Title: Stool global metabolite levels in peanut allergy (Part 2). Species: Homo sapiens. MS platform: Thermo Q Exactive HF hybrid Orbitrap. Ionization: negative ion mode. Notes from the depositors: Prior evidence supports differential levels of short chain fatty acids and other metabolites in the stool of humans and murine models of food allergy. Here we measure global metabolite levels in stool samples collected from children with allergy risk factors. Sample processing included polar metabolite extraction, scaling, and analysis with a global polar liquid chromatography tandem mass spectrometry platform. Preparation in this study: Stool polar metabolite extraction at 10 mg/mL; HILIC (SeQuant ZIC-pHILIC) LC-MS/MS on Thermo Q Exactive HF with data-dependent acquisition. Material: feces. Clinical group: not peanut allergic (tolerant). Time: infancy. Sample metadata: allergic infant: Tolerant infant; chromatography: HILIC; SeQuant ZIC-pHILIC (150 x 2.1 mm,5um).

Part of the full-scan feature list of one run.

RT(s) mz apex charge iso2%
473 259.0819 6.0e4 - -
473 143.0455 5.8e4 - -
473 145.0136 5.6e4 - -
473 352.0818 5.3e4 - -
473 129.0913 5.2e4 - -
473 143.0344 5.2e4 - -
473 129.0549 5.1e4 - -
473 253.0675 5.0e4 - -
473 127.0393 4.9e4 - -
473 268.0942 4.6e4 - -
473 101.0346 4.1e4 - -
473 85.0283 4.1e4 - -
473 283.0776 3.8e4 - -
473 321.0820 3.7e4 - -
475 159.0293 2.2e5 - -
475 133.0862 1.1e5 - -
475 139.0201 1.1e5 - -
475 155.0092 9.6e4 - -
475 287.1039 8.7e4 - -
475 231.1236 8.3e4 - -
475 155.0342 8.3e4 - -
475 349.0775 8.3e4 - -
475 263.0408 8.2e4 - -
475 171.1387 7.7e4 - -
475 232.0822 7.2e4 - -
475 246.0982 7.1e4 - -
475 140.0478 6.3e4 - -
475 365.1354 6.2e4 - -
475 308.1482 5.9e4 - -
475 186.0764 5.9e4 - -
475 461.1675 5.4e4 - -
475 279.1096 4.9e4 - -
475 223.0830 4.8e4 - -
475 265.0676 4.4e4 - -
475 128.0705 4.4e4 - -
475 131.0341 4.0e4 - -
475 399.1885 3.8e4 - -
476 157.1228 1.9e5 - -
476 223.0610 1.7e5 - -
476 264.0546 1.3e5 - -
